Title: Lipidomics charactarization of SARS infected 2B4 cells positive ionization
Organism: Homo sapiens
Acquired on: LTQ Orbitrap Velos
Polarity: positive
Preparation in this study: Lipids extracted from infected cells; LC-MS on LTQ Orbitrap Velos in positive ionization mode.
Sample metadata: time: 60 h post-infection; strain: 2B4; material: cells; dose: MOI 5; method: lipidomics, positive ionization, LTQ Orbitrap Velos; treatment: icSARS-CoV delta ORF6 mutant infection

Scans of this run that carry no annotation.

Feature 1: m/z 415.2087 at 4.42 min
intense (>25%): 119.0192; 295.0580. moderate (5-25%): 397.1807; 126.9698; 277.0387; 133.0074; 406.4611. faint (<5%): 398.1983; 327.0608; 279.0392; 91.0362; 247.1407; 280.0921; 371.2340; 151.0208; 177.0713.

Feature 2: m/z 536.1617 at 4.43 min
intense (>25%): 299.0594; 281.0490; 149.0437; 415.0331. moderate (5-25%): 344.9736; 359.0258; 167.0541; 221.0826; 223.0618; 341.0150; 520.9139; 239.0930. faint (<5%): 326.9618; 225.0403.

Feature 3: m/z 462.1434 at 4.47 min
intense (>25%): 445.1101; 444.0994. moderate (5-25%): 453.7921; 452.9976. faint (<5%): 427.2455; 403.0838; 418.3175; 355.3444; 428.9989; 406.1548; 400.2672; 438.1237; 432.3432; 424.6729.

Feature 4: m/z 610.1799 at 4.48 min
intense (>25%): 355.0671; 285.0075. moderate (5-25%): 221.0826; 299.0596; 239.0930; 281.0492; 149.0437; 400.9818; 415.0335; 418.9926. faint (<5%): 344.9733; 167.0540; 91.0568; 268.9769; 225.0410.

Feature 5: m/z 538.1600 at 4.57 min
intense (>25%): 301.0564; 299.0592; 283.0459; 149.0436; 281.0489; 417.0310; 300.0598; 346.9709; 521.9133; 282.0493. moderate (5-25%): 167.0541; 361.0235; 522.9138; 460.9463; 151.0404; 221.0829; 344.9720; 223.0638.

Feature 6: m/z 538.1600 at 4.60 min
intense (>25%): 521.1683; 505.1160. moderate (5-25%): 520.3687; 283.0428; 281.0006; 281.9972.

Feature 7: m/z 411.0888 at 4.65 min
intense (>25%): 393.2507; 369.1124; 394.1546. moderate (5-25%): 367.3286; 405.4339; 382.1970; 381.3237; 401.6886; 274.9075; 351.2741; 402.3156; 378.1680; 248.8795; 383.2330; 395.0764. faint (<5%): 279.2229; 347.6949; 343.7642.

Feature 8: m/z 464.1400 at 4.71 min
intense (>25%): 322.8228; 404.9374; 184.0720. moderate (5-25%): 445.9930; 180.8926; 401.8598; 149.1851; 391.3208; 312.3182; 211.8613; 234.9887; 446.0721.

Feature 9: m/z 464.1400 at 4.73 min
intense (>25%): 446.1091; 447.1006. moderate (5-25%): 455.2878; 458.4105; 434.3008; 416.4547; 460.1088; 429.2667; 420.9487; 453.0080; 420.2802; 419.2252; 404.2418; 442.9541. faint (<5%): 427.7586; 296.1768; 336.0941; 377.1687.

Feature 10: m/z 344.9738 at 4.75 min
intense (>25%): 328.0483; 108.0436. moderate (5-25%): 310.0385; 268.9767; 270.9556. faint (<5%): 239.0811; 294.9912; 179.0659; 317.0904; 173.0782; 311.0222; 258.0250.

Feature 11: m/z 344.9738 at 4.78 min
intense (>25%): 328.0690. moderate (5-25%): 327.1737; 329.1396. faint (<5%): 310.2190; 108.0680; 338.3058; 311.2044; 329.9918; 302.3001; 179.1089; 239.1389.

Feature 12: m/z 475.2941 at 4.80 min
intense (>25%): 419.2367. moderate (5-25%): 457.2281; 458.1822; 363.1761; 466.6941; 445.1352. faint (<5%): 416.2129; 453.0257; 432.5316; 463.7509.

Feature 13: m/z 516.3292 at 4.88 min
intense (>25%): 499.1981; 498.1416; 507.4641; 481.2785. moderate (5-25%): 379.7293; 430.9015; 494.0210; 486.2459; 473.2908; 454.2708; 419.0991; 472.2193; 458.7122; 500.2559; 426.5241; 456.2864; 463.0669; 373.2361.

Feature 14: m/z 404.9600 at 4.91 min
intense (>25%): 387.1941; 284.8740; 306.8557. moderate (5-25%): 396.1456; 386.3610; 388.1119; 359.3176; 390.0030; 368.4251; 361.2465; 345.2065; 375.2324; 389.0106; 343.1961; 267.1776; 372.3406; 369.2019; 382.1821.

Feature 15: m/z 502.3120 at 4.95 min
intense (>25%): 485.3282; 484.2709; 361.2381; 404.7988. moderate (5-25%): 467.2274; 493.9710; 459.3478; 397.1085; 415.1518; 496.1075; 480.0645; 493.1630; 466.0776; 177.0817; 264.9810; 221.1263; 281.0828; 132.9727.

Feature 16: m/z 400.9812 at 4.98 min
intense (>25%): 383.1963; 384.1958; 371.1383; 300.1444; 392.4527. moderate (5-25%): 385.9512; 341.1717; 301.0339; 201.0834; 329.1222; 382.3566; 299.0948; 357.1264; 302.6799; 355.2574; 311.3120; 385.2499; 365.2708.

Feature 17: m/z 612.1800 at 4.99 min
intense (>25%): 285.0073; 357.0645; 287.0044; 355.0669; 221.0823; 149.0436; 286.0073; 306.8475; 356.0673; 299.0595; 239.0917; 281.0485; 301.0554; 420.9904. moderate (5-25%): 402.9806; 91.0567; 283.0457; 346.9676.

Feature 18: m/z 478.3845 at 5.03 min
intense (>25%): 461.1619; 460.1068; 448.2268. moderate (5-25%): 469.4399; 443.1950; 461.9878; 472.3769; 377.2240; 418.2389; 342.2242; 337.2977; 449.1797; 442.3513; 436.1416; 450.1300. faint (<5%): 420.2498; 434.3310; 417.4116.

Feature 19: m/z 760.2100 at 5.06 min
intense (>25%): 184.0179; 742.3662; 504.2408; 575.4708. moderate (5-25%): 606.5647; 281.0464; 505.0940; 431.1575; 283.0049; 743.2081; 429.1508; 430.2285; 661.9635; 503.2959; 731.8485; 281.9868; 747.3263; 751.1460.

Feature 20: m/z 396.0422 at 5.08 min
intense (>25%): 378.0081; 379.1534; 352.2497. moderate (5-25%): 339.8789; 361.1859; 160.0273; 368.0753; 337.1153; 281.9070; 335.2991; 198.1341; 348.2102; 388.3084; 301.1280; 336.1365; 111.0821; 226.0620; 296.1795.

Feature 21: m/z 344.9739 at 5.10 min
intense (>25%): 327.0700; 280.8098; 344.9743; 327.2299. moderate (5-25%): 278.8130; 321.8729; 326.0702; 317.0900; 95.0847; 282.8084; 232.0142; 254.9151; 288.2890; 240.2024; 111.1122; 110.9733; 105.9531; 276.8916.

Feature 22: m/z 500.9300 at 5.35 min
intense (>25%): 459.8787. moderate (5-25%): 483.2759; 477.8289; 484.0054; 387.0356. faint (<5%): 482.1366; 458.7869; 492.3905.

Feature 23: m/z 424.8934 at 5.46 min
intense (>25%): 158.9396. moderate (5-25%): 407.1102; 406.0915; 330.9222; 383.9437; 311.0557. faint (<5%): 408.1523; 395.0280; 416.1992; 310.2864; 389.1299; 388.2125.

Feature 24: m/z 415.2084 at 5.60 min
intense (>25%): 119.0120; 295.0834. moderate (5-25%): 397.1126; 398.0822; 126.9797; 133.0681; 277.1186. faint (<5%): 406.4646; 279.0248; 91.0441; 247.1289; 300.9594; 355.2563; 259.1154; 398.9410.

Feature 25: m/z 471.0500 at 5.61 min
intense (>25%): 174.9683; 240.9993; 222.9890; 211.0041; 192.9789; 336.9809; 144.9580. moderate (5-25%): 136.9530; 265.0145; 296.0322; 134.9736; 237.0201; 186.9683; 267.0298; 148.9527; 162.9684; 279.0309; 164.9839.

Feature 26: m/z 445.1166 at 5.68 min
intense (>25%): 158.9626; 359.0255; 398.8526; 341.0145; 149.0435. moderate (5-25%): 304.8657; 324.9845; 225.0412; 345.9367; 380.8427; 167.0540; 133.0638; 233.9389; 327.8825; 251.9502; 91.0566; 342.9945; 292.8892.

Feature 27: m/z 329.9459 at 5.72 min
intense (>25%): 312.1083; 312.0162; 163.0708; 96.9944; 98.9835; 311.9389; 294.9915; 149.0616. moderate (5-25%): 180.0104; 270.9588; 147.0436; 272.0578; 175.0775; 189.0905; 132.0904; 319.1256; 183.9410; 165.0949.

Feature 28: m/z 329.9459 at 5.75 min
intense (>25%): 312.0312; 288.8703; 313.0237; 311.2292. moderate (5-25%): 321.3572; 254.0192; 252.0610; 225.0763; 226.1535; 320.2926. faint (<5%): 253.0117; 306.9878; 299.1835; 163.1064; 255.1675; 286.0260; 284.1744; 187.0172.

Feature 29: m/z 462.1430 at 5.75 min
intense (>25%): 402.9591; 444.0234; 291.9367; 362.9072; 386.8741; 420.9686; 404.9399; 385.9238; 426.9959; 309.9471. moderate (5-25%): 268.9224; 367.9128; 359.0308; 380.9200; 292.8883; 274.8798; 450.9435; 115.9627.

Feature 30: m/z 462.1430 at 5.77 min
intense (>25%): 445.0176; 444.0199; 367.9601; 420.9228. moderate (5-25%): 427.2778; 347.9138; 403.0144; 445.8181; 402.0996; 368.9651; 438.9912; 452.8825. faint (<5%): 432.2019; 453.7844; 419.7228; 418.1790; 385.9839; 440.2047.

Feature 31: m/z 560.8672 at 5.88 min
intense (>25%): 158.9169; 543.2155; 544.0665; 542.5410. moderate (5-25%): 447.0760; 466.9462; 552.3364; 424.8219; 551.5023; 501.1793; 459.2762; 531.3349; 532.7524; 517.1913; 489.3641; 525.4178; 530.2289; 519.8942.

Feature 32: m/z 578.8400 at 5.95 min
intense (>25%): 561.2211; 158.8979; 560.2050; 562.1276. moderate (5-25%): 549.2997; 556.4250; 570.0143; 563.0258; 543.1991; 465.0543; 537.8574; 534.5302; 519.1495; 548.1966; 570.9203; 506.4764; 518.0750; 484.9829.

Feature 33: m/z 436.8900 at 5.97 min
intense (>25%): 342.8411; 419.1800. moderate (5-25%): 322.9584; 418.2718; 324.8583; 360.8572; 395.8914; 420.1107. faint (<5%): 401.1750; 428.5191; 427.4854; 406.2108; 344.0197; 303.1536; 407.2534; 302.1256; 365.1350; 301.0187.

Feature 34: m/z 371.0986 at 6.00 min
intense (>25%): 355.0190. moderate (5-25%): 259.0940; 353.1774. faint (<5%): 354.1812; 241.1169; 147.1048; 362.3427; 283.1238; 327.0864; 129.0536.

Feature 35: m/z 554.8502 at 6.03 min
intense (>25%): 460.8577; 537.1886. moderate (5-25%): 536.0421; 513.9098; 545.6537; 478.9761; 441.0493; 538.1161; 510.9717; 546.2860; 494.9458; 546.8968; 524.6235. faint (<5%): 498.1799; 413.3024; 519.9009; 525.2889; 435.2196.

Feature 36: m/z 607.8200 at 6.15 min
intense (>25%): 590.7001. moderate (5-25%): 591.3907. faint (<5%): 494.1001; 589.2372; 566.6863; 573.3779; 514.7968; 493.1453; 507.8227; 599.2620; 513.9593.

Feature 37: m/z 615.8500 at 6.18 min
intense (>25%): 574.8192; 598.0745. moderate (5-25%): 599.0317; 592.8610; 597.3913; 580.1195; 606.8517; 502.2011. faint (<5%): 501.5849; 571.5350; 575.6148; 581.3127; 573.7573; 358.0823.

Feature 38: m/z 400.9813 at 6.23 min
intense (>25%): 383.0663; 371.1711; 384.1316; 385.9207. moderate (5-25%): 359.9566; 300.1769; 287.0171; 357.1241; 301.1803; 341.0612; 355.1270; 306.9843; 328.3631; 311.2640; 365.1145; 327.2461; 227.1122; 331.2743.

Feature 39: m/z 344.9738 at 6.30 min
intense (>25%): 327.1035. moderate (5-25%): 328.2025; 329.0031; 326.0943; 250.9239; 285.0933; 299.1690; 309.1121. faint (<5%): 275.2246; 315.0915; 303.2018; 301.1107; 317.2030; 289.0702; 248.9156; 336.2295; 313.2883; 227.0990.

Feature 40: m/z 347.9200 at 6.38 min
intense (>25%): 330.0621. moderate (5-25%): 329.2362; 331.0582; 306.3338; 313.1260; 307.1031; 253.9987; 292.0309; 302.1119; 234.0589; 305.0629. faint (<5%): 303.1086; 221.2203; 227.1215; 320.2366; 340.2432; 301.3695; 304.1999.

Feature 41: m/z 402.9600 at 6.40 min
intense (>25%): 385.1349; 386.0996; 387.9871. moderate (5-25%): 308.9234; 283.2676; 288.9729; 384.2202; 367.2110; 386.8913; 357.1803; 373.1256; 362.0121; 361.1671; 249.1330; 359.3205; 343.1613; 195.1661; 346.9478.

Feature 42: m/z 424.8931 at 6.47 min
intense (>25%): 158.9064; 407.1795. moderate (5-25%): 406.1577; 330.8194; 408.1793; 311.0057; 415.6519. faint (<5%): 383.9617; 389.1088; 387.9490; 310.1097; 395.1317; 383.2595; 379.2716; 351.2442; 350.1586.

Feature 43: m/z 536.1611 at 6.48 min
intense (>25%): 299.0595; 281.0491; 149.0437; 344.9735. moderate (5-25%): 167.0542; 359.0258; 520.9138; 221.0824; 415.0327; 225.0415; 223.0619; 239.0927; 341.0157. faint (<5%): 395.8554; 326.9626; 91.0567; 324.8843; 283.0280.

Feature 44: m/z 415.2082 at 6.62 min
intense (>25%): 119.0576; 295.1029. moderate (5-25%): 397.1554; 277.0744; 126.9708; 398.1952. faint (<5%): 133.0510; 279.1343; 247.1137; 300.9929; 91.0425; 259.0505.

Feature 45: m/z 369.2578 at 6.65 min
intense (>25%): 299.0907; 255.0743; 209.0307; 351.1251. moderate (5-25%): 165.0122; 195.0351; 277.1129; 247.0863; 323.0972; 327.0588; 352.1660; 241.1540; 281.0598. faint (<5%): 275.1163; 337.2440; 271.2191; 309.1408; 255.8348.

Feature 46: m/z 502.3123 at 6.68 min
intense (>25%): 485.1866; 484.2191; 460.7820; 361.3147; 461.8521. moderate (5-25%): 493.0238; 493.9458; 467.2412; 407.7732; 472.4086; 485.9429; 459.4174; 479.8925; 388.0992; 458.1493; 409.0926; 456.0943; 415.1075.

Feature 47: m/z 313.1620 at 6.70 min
intense (>25%): 195.0977; 295.0767. moderate (5-25%): 255.1092; 267.2141; 296.1440. faint (<5%): 271.1389; 205.0220; 239.1076; 285.1783; 281.1161; 225.1763; 269.1271; 237.1699; 257.2316; 283.1167; 253.1503; 277.1707.

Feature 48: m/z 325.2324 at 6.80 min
intense (>25%): 255.1038; 211.0601. moderate (5-25%): 307.1233; 209.0681; 165.0393; 279.1339. faint (<5%): 233.1824; 308.0977; 151.0186.

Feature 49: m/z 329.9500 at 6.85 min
intense (>25%): 312.1523; 313.1201; 311.2003; 288.8860. moderate (5-25%): 283.2229; 320.9739; 299.1364; 254.0379; 253.0239; 302.1794; 229.1734; 284.1917; 294.2100; 286.0820. faint (<5%): 295.1925; 214.9731; 250.9857; 307.0020.

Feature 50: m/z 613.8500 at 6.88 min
intense (>25%): 572.8262; 596.1689; 357.0426; 597.0695. moderate (5-25%): 358.0557; 590.8594; 356.1323; 595.1606; 500.1862; 499.1407; 579.2769; 355.1408; 359.1641. faint (<5%): 569.4673; 578.3063; 570.4122; 580.3020; 605.1798.

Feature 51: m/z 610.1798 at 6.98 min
intense (>25%): 355.0669; 285.0074; 221.0825. moderate (5-25%): 299.0595; 149.0435; 239.0933; 281.0492; 400.9812; 415.0328; 418.9912; 167.0542. faint (<5%): 344.9724; 425.3227; 91.0568.

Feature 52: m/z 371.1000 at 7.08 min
intense (>25%): 355.0015; 353.1168. moderate (5-25%): 259.1004; 354.1787; 301.1306; 300.1236. faint (<5%): 256.0968; 335.2124; 241.0753; 327.1360; 146.9867; 268.1883; 362.3490; 255.1640; 341.1141; 343.2059; 325.1308; 311.1608.

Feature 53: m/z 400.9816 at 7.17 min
intense (>25%): 383.1875; 371.1434. moderate (5-25%): 385.9042; 384.2202; 355.2708; 365.1526; 300.2037; 329.1409; 357.1831; 287.2371; 382.2529; 201.0810; 213.1135; 311.3362; 373.2253; 331.2014; 299.1465; 354.2290.

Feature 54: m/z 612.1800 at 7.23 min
intense (>25%): 357.0649; 355.0678; 356.0682; 221.0831; 285.0078. moderate (5-25%): 149.0436; 287.0044; 239.0946; 301.0567; 223.0778; 534.9655; 299.0603; 420.9858; 283.0448; 595.9360; 402.9757; 91.0564; 300.0589.

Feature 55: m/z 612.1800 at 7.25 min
intense (>25%): 357.0532; 355.0419; 595.1596; 594.3218; 356.0289. moderate (5-25%): 600.8531; 579.0477; 593.7153; 570.7479; 498.1391; 595.9981; 373.0508; 602.5908; 281.0899; 499.2231; 577.3111. faint (<5%): 427.4373; 283.0524.

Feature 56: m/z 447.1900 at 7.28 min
intense (>25%): 429.1574; 431.0740; 119.0209. moderate (5-25%): 430.1717; 417.2430; 120.0316; 401.2719; 297.1049; 411.2205; 437.8385; 387.2141; 174.8733; 438.7664; 307.1007; 332.9803; 279.1213; 403.2245. faint (<5%): 405.8820.

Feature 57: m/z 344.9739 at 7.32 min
intense (>25%): 327.1261. moderate (5-25%): 326.0919; 328.1410; 328.9766; 309.2309; 299.0732; 314.9112. faint (<5%): 285.2118; 313.1699; 301.1704; 317.1835; 241.1290.

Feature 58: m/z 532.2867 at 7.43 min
intense (>25%): 514.1870; 515.1135; 502.2626; 523.3265. moderate (5-25%): 497.3313; 445.2543; 504.1426; 489.7384; 472.2837; 501.2999; 516.0505; 486.2059; 411.1540; 491.1748; 488.3209; 473.2730; 491.9349; 496.6024.

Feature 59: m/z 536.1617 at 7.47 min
intense (>25%): 299.0594; 281.0490; 149.0437; 415.0330; 520.9139. moderate (5-25%): 344.9733; 167.0542; 359.0253; 221.0825; 223.0619; 341.0154; 239.0930. faint (<5%): 225.0407; 326.9625; 460.9478; 283.0269.

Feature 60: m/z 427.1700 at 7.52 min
intense (>25%): 409.1274; 263.0535; 281.0619; 333.1592; 130.9892. moderate (5-25%): 337.2008; 132.9763; 293.0909; 338.1739; 277.1469; 279.1586; 410.0916; 321.0396; 119.0123; 147.0650; 148.9881; 313.0639; 128.9901.

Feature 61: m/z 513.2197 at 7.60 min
intense (>25%): 495.1982; 483.3032; 496.1264; 471.8113; 504.4297. moderate (5-25%): 445.1596; 469.1730; 453.2910; 399.1051; 494.3620; 496.9981; 503.5846; 478.2710; 413.2701; 485.1444; 443.3243; 489.9499; 477.2605.

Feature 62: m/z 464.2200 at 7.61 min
intense (>25%): 404.9359; 151.0144; 103.0380; 445.9963. moderate (5-25%): 133.0863; 353.2699; 292.2924; 346.9441; 132.8341; 298.7492; 253.8667; 188.0658.

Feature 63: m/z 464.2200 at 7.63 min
intense (>25%): 447.1385; 446.1292. moderate (5-25%): 455.0323; 429.2480; 455.8107; 420.2484; 408.2500; 404.0799; 434.2661; 418.2245. faint (<5%): 323.1069; 329.0323; 333.9971; 448.0777; 428.2072; 422.9081; 421.3035; 351.0066.

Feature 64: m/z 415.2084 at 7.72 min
intense (>25%): 119.0422; 295.0753. moderate (5-25%): 397.1827; 126.9567; 277.0894; 132.9967. faint (<5%): 227.1079; 279.0765; 247.0791; 398.1104; 91.0511; 327.0812; 151.0251.

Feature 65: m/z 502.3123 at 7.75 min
intense (>25%): 485.2654; 484.2284; 361.2582; 493.9510. moderate (5-25%): 472.3511; 459.2599; 467.2462; 415.2129; 443.2585; 461.9834; 458.2086; 445.1614; 387.9872; 461.0142; 466.1346; 409.0955; 441.3627; 456.2899.

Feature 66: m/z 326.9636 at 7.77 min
intense (>25%): 309.1199; 251.0186. moderate (5-25%): 281.1382; 308.2560; 233.0880; 269.2123; 253.1985; 256.1075; 267.1731; 271.1053. faint (<5%): 297.0182; 291.1595; 299.1829; 255.1070; 310.1629; 133.0364; 257.0785; 283.1893.

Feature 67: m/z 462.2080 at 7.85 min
intense (>25%): 445.1443. moderate (5-25%): 444.1383; 431.2362. faint (<5%): 427.2317; 453.4322; 432.2870; 416.2742.

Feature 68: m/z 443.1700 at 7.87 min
intense (>25%): 425.1508; 413.1914; 119.0302; 309.0453; 293.0167. moderate (5-25%): 158.8772; 279.0958; 426.1994; 132.9738; 383.2063; 291.0420; 434.4099; 424.5156; 163.0103. faint (<5%): 402.0007; 407.3049; 397.0938; 401.0171.

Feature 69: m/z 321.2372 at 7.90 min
intense (>25%): 251.1266. moderate (5-25%): 303.1473; 279.2292; 304.0814; 291.2359. faint (<5%): 221.1876; 285.1829; 293.1188; 275.1873; 209.0306.

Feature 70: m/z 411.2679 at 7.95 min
intense (>25%): 393.1643; 365.2093. moderate (5-25%): 394.1608; 185.1089; 265.1557; 383.1322; 271.0826; 381.3245; 355.2368; 367.1601; 133.0380; 402.9158; 317.1678; 267.1379; 375.2747; 351.1143; 369.1230; 335.2251.

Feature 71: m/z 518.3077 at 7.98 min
intense (>25%): 501.2077; 500.3138; 442.1869; 483.1807; 509.3314; 431.2104. moderate (5-25%): 477.9520; 488.3245; 455.1342; 472.1448; 476.9382; 445.2328; 474.2964; 501.9955; 506.7442; 418.2704; 459.2409; 499.4181.

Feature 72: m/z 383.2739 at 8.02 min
intense (>25%): 269.1440; 313.1319; 165.0316. moderate (5-25%): 209.0490; 247.1335; 365.1699; 337.2159. faint (<5%): 291.1238.

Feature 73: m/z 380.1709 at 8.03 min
intense (>25%): 299.0149; 265.1748. moderate (5-25%): 309.2010; 242.9536; 107.9651; 198.9893; 310.2013; 180.9787; 374.9211; 255.0257. faint (<5%): 362.1361; 332.3991; 105.0319; 293.0927; 216.8550; 100.1320; 158.8354.

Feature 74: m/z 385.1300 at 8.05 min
intense (>25%): 165.0871; 166.0913. moderate (5-25%): 270.1734; 269.1701; 181.1182; 248.1684; 166.0800; 209.1130; 220.9711. faint (<5%): 182.1226; 247.1649; 202.9606; 210.1172; 271.1756; 263.0433.
